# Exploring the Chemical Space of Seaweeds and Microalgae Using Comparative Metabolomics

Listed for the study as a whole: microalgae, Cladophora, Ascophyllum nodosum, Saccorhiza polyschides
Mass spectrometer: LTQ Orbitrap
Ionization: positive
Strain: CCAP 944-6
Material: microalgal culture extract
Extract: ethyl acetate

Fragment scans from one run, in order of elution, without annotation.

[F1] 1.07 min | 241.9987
241.999(100)
218.983(21)
203.833(18)
142.051(10)
165.067(8)
103.050(5)
77.065(4)
149.878(3)
208.118(3)
128.157(3)
148.862(3)
63.088(3)
235.905(3)
72.098(3)
63.094(3)
202.231(3)
55.999(3)

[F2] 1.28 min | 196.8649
82.945(100)
80.948(56)
132.133(4)
133.019(3)
88.969(3)
54.085(3)
120.863(3)
155.011(3)
169.065(3)

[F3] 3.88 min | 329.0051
252.997(100)
251.000(55)
174.992(31)
176.989(15)
98.984(13)
252.003(9)
283.175(8)
203.836(8)
195.122(4)

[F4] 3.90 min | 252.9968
98.984(100)
174.992(74)
176.989(67)
203.836(32)
200.953(7)
203.919(6)
108.994(6)
229.980(5)
172.150(5)
221.134(5)
229.025(5)
128.892(5)
82.074(5)
100.852(4)

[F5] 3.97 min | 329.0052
252.997(100)
251.000(51)
174.992(30)
176.989(15)
98.984(12)
252.003(11)
203.837(7)
195.123(5)
283.175(3)

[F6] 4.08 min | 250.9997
174.992(100)
98.984(78)
203.832(16)
83.060(4)
200.949(4)

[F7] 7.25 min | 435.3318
336.228(100)
226.191(54)
209.165(31)
417.322(30)
322.249(22)
210.149(15)
337.232(6)
335.245(6)
391.284(6)
228.160(5)
203.830(4)

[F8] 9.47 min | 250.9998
174.992(100)
98.984(72)
203.827(23)
200.938(5)
203.913(4)
83.060(4)
66.041(3)
166.813(3)
103.105(3)
155.869(3)

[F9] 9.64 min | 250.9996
174.992(100)
98.984(71)
203.823(19)
83.061(4)
200.936(3)

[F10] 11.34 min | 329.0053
252.997(100)
251.000(57)
174.992(31)
176.989(13)
98.984(12)
252.003(12)
203.821(8)
311.221(5)

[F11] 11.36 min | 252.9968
98.984(100)
174.992(56)
176.989(52)
203.818(34)
250.181(8)
200.934(7)
178.810(6)
63.081(6)
132.071(6)
242.099(6)
244.766(5)
143.980(5)
200.949(5)
162.980(5)
72.034(5)
91.891(4)
64.909(4)

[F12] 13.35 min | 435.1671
390.109(100)
267.059(27)
391.112(13)
308.031(13)
294.106(11)
290.075(5)
203.820(3)

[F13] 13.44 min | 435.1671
390.109(100)
267.059(27)
391.113(14)
308.031(13)
294.106(11)
290.075(6)
391.284(3)
203.817(3)

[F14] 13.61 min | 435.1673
390.109(100)
267.059(28)
308.031(13)
391.113(13)
294.106(12)
290.075(6)
391.284(3)

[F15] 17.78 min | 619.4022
619.401(100)
203.817(11)
561.359(11)
391.284(10)
503.318(6)
387.234(5)
445.277(5)
563.373(4)
545.367(4)
487.322(3)
504.322(3)
389.406(2)
562.367(2)
293.744(2)
256.312(2)
596.503(2)
418.967(2)
451.139(2)
204.097(2)
203.901(2)
431.983(2)
537.318(2)

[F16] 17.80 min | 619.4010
619.402(100)
391.284(56)
203.819(45)
389.397(11)
418.951(10)
302.691(9)
203.903(9)
596.518(9)
200.938(9)
357.172(9)
168.839(8)
561.364(8)
335.394(7)
406.901(7)
233.235(7)
252.908(7)
494.212(7)
190.230(7)
617.496(6)
184.107(6)
293.286(5)

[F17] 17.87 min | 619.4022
619.401(100)
391.284(12)
203.815(11)
561.359(8)
387.235(5)
445.276(4)
503.316(4)
545.366(4)
563.373(4)
200.936(3)
316.938(3)
519.276(3)
562.360(3)
487.326(3)
485.831(2)
503.113(2)
267.214(2)
481.216(2)
609.095(2)
617.792(2)
390.434(2)
308.694(2)

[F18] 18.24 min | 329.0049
252.997(100)
251.000(56)
174.992(34)
176.989(15)
98.984(14)
252.003(9)

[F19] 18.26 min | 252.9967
98.984(100)
174.992(70)
176.989(70)
203.817(13)
175.995(8)
200.933(3)

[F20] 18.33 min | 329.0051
252.997(100)
251.000(54)
174.992(34)
176.989(14)
98.984(14)
252.003(9)
203.818(4)

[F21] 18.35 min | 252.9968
98.984(100)
174.992(72)
176.989(58)
203.817(19)
175.995(6)
59.932(3)
214.175(3)

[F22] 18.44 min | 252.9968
98.984(100)
174.992(74)
176.989(70)
203.816(27)
175.995(7)
83.061(7)
190.798(5)
243.299(5)
177.804(5)
64.020(4)
210.211(4)
60.091(4)

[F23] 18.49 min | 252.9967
98.984(100)
176.989(62)
174.992(61)
203.817(28)
200.932(6)
250.171(6)
171.825(4)
122.941(4)
105.098(4)
177.179(4)
147.994(4)

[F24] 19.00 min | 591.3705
545.365(100)
546.368(30)
487.324(17)
391.284(6)
203.818(5)
488.327(4)
429.283(4)

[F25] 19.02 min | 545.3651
487.323(100)
503.318(79)
488.327(25)
504.321(18)
391.284(16)
203.815(13)
445.277(9)
329.193(4)
389.390(3)
419.003(3)

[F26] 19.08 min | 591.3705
545.365(100)
546.368(31)
487.323(17)
391.284(6)
203.813(4)
488.326(4)

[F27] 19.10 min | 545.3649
487.323(100)
503.318(86)
488.327(26)
504.322(22)
391.284(14)
203.816(13)
445.277(6)
429.284(4)

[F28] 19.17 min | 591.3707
545.364(100)
546.368(26)
487.323(16)
203.812(5)
391.283(4)
488.326(4)

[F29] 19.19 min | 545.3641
487.324(100)
503.319(82)
504.322(25)
488.328(24)
203.815(14)
391.284(14)
445.275(8)
329.194(4)
200.936(4)
332.853(3)

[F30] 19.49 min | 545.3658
487.324(100)
503.318(66)
391.284(46)
203.814(41)
504.322(23)
488.326(21)
445.276(16)
387.238(10)
200.939(9)
250.191(7)
522.628(7)
419.000(7)
224.125(7)
335.013(7)
429.889(7)
314.882(7)
314.039(6)
441.366(6)
234.803(6)
169.002(6)
362.211(6)
319.866(6)

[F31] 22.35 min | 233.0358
233.036(100)
203.812(22)
215.026(14)
200.927(5)
170.070(5)
76.086(4)
107.906(4)
140.047(4)
81.048(4)
142.116(3)
222.026(3)
55.939(3)
178.163(3)
140.089(3)
221.905(3)
109.995(3)
119.094(3)

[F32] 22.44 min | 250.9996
174.992(100)
98.984(78)
203.816(30)
203.899(7)
199.807(6)
135.175(5)
146.010(5)
123.048(5)
102.892(5)
104.886(5)
124.067(5)
201.861(5)
108.135(5)
188.076(4)
140.871(4)
55.928(4)
199.890(4)
174.822(4)

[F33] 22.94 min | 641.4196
549.356(100)
623.408(22)
563.387(13)
203.811(8)
221.153(8)
391.284(8)
581.398(7)
624.409(6)
483.308(5)
535.340(4)

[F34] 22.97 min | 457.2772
313.162(100)
369.225(45)
203.811(28)
391.286(25)
314.166(14)
448.539(7)
370.227(7)
389.414(6)
200.930(5)
293.681(5)
332.822(5)
118.943(5)
363.675(5)
309.129(5)
257.304(5)
292.770(5)
145.936(4)
251.311(4)
233.955(4)
241.112(4)
389.457(4)
243.753(4)

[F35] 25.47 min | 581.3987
489.335(100)
563.386(36)
203.811(24)
391.282(20)
545.377(17)
373.251(13)
329.226(11)
471.325(10)
221.153(10)
355.241(10)
273.163(9)
564.388(9)
347.237(7)
423.286(7)
389.383(7)
475.300(5)
473.052(5)
387.921(4)
518.535(4)
191.948(4)
488.851(4)
216.044(4)

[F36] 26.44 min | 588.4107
472.364(100)
203.812(30)
391.284(30)
473.366(24)
332.171(17)
588.413(11)
544.421(10)
350.182(8)
413.293(7)
200.934(7)
419.050(6)
253.306(6)
356.695(6)
252.293(5)
231.177(5)
222.749(5)
242.127(5)
358.959(5)
371.273(5)
307.686(5)
323.037(5)
284.873(5)

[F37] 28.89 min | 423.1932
279.174(100)
301.156(46)
203.808(37)
133.065(23)
391.283(23)
280.177(20)
240.152(7)
373.739(7)
323.032(7)
389.363(7)
261.053(6)
288.783(6)
293.823(6)
270.105(5)
139.854(5)
389.384(5)
238.764(5)
294.024(5)
187.057(5)
330.287(5)
162.918(5)
400.483(5)

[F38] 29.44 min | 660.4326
641.418(100)
642.422(71)
581.397(36)
582.401(27)
567.367(15)
623.408(12)
563.387(9)
643.425(8)
624.412(7)
568.370(6)
355.241(5)
564.391(5)
411.268(5)
549.356(4)
395.258(3)

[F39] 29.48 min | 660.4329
641.419(100)
642.422(73)
581.397(36)
582.401(29)
567.367(15)
623.409(12)
563.387(9)
643.425(8)
624.412(8)
568.370(6)
355.241(5)
411.268(5)
564.391(5)
549.357(4)
395.258(4)

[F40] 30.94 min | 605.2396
529.222(100)
501.227(38)
530.225(33)
528.211(27)
500.218(17)
502.233(17)
545.216(16)
203.812(14)
561.247(14)
527.207(13)
587.228(12)
485.233(10)
546.224(10)
517.259(5)
499.208(5)
562.249(5)
560.236(4)
389.390(4)
341.330(3)
203.896(3)
378.439(3)
526.192(3)

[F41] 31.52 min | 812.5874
794.574(100)
768.595(99)
517.276(64)
535.286(62)
795.576(46)
556.346(40)
769.598(39)
518.280(22)
472.362(17)
536.291(13)
645.966(12)
557.351(11)
391.283(10)
473.000(9)
389.392(9)
724.592(9)
803.691(9)
293.731(8)
317.307(7)
451.723(7)
583.933(7)
762.388(7)

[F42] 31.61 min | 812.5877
794.574(100)
768.595(88)
535.287(70)
517.276(68)
795.579(44)
769.599(43)
556.346(33)
518.279(23)
536.288(14)
645.964(12)
472.362(11)
391.283(10)
557.346(10)
803.695(9)
469.115(7)
274.919(7)
742.954(7)
725.735(7)
533.266(6)
759.076(6)
373.738(6)
512.662(6)

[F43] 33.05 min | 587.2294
543.237(100)
511.212(85)
527.206(65)
544.241(40)
512.215(27)
528.210(26)
483.216(20)
484.222(11)
496.188(9)
203.808(8)
482.209(7)
509.194(3)
541.222(3)
481.202(3)

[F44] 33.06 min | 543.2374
511.212(100)
512.215(34)
203.807(12)
496.188(11)
483.216(9)
482.208(5)

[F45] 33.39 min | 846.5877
518.347(100)
544.363(46)
802.597(42)
803.600(24)
519.350(24)
562.373(17)
545.367(10)
803.699(8)
645.936(8)
840.881(6)
777.883(5)
785.055(5)
610.898(5)
389.385(4)
790.952(4)
252.319(4)
302.719(4)
581.917(4)
841.505(4)
434.942(4)
607.364(4)
701.735(4)

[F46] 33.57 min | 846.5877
518.347(100)
802.596(52)
544.363(46)
519.351(24)
803.601(21)
562.372(15)
536.364(12)
645.971(10)
545.368(9)
803.696(8)
389.347(8)
389.373(7)
299.972(7)
732.296(7)
783.746(6)
696.731(6)
725.278(6)
348.090(6)
685.759(6)
452.412(6)
342.770(5)
296.733(5)

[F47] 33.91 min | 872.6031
544.363(100)
828.615(26)
545.367(23)
829.616(13)
389.395(9)
645.938(8)
562.372(7)
563.378(5)
673.534(5)
803.708(5)
673.758(5)
373.731(5)
244.127(5)
687.090(4)
256.711(4)
617.805(4)
806.525(4)
549.529(4)
779.635(4)
527.455(4)
256.741(4)
384.248(4)

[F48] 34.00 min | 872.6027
544.364(100)
545.367(29)
828.616(24)
829.620(12)
562.373(10)
645.945(5)
563.376(4)
673.516(4)
389.418(4)
803.721(3)

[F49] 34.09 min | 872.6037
544.364(100)
545.367(26)
828.614(22)
829.619(13)
562.373(9)
673.521(4)
645.946(3)

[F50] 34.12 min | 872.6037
544.364(100)
545.367(33)
828.613(27)
829.617(12)
562.374(11)
830.620(5)
546.370(3)

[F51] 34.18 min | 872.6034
544.364(100)
828.613(28)
545.367(25)
829.617(14)
562.374(12)
803.719(3)
389.398(3)

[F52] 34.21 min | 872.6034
544.364(100)
545.367(37)
828.614(28)
829.618(14)
562.375(10)
546.368(5)
830.621(4)
803.715(3)

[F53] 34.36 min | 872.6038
544.364(100)
828.613(29)
545.368(28)
829.618(13)
562.375(12)
472.978(3)
837.086(3)

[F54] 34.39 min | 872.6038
544.364(100)
545.367(29)
828.614(24)
562.374(12)
829.616(11)
546.372(5)
673.523(3)

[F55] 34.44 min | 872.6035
544.364(100)
545.368(28)
828.615(26)
829.616(14)
562.375(13)
563.379(4)
645.963(4)
803.728(4)
389.397(3)

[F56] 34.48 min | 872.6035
544.364(100)
545.367(38)
828.614(22)
829.617(16)
562.373(10)
546.371(5)
830.627(5)
803.728(4)
389.391(4)
563.384(3)
673.512(3)
645.976(3)
789.450(3)

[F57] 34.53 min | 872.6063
544.364(100)
545.367(27)
828.613(24)
829.616(16)
562.375(11)
803.723(5)
389.376(4)
724.565(4)
732.161(3)
702.214(3)

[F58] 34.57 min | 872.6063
544.364(100)
545.367(30)
828.613(23)
829.617(19)
562.374(10)
389.383(5)
645.971(5)
724.463(4)
546.376(4)
840.891(3)
379.021(3)
830.620(3)

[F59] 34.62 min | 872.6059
544.364(100)
545.367(27)
828.612(24)
829.618(13)
562.374(13)
645.960(8)
652.567(5)
789.595(5)
803.729(5)
340.963(5)
417.414(4)
430.505(4)
622.280(4)
298.005(4)
656.326(4)
389.353(4)
298.091(3)
570.711(3)

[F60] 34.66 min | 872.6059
544.365(100)
545.367(38)
828.612(30)
829.617(8)
562.375(8)
724.442(7)
803.731(7)
673.528(6)
293.689(5)
702.836(5)
256.734(5)
359.655(5)
533.339(5)
731.023(4)
500.777(4)
832.064(4)
419.019(4)
595.124(4)
418.997(4)
260.263(4)
412.899(4)
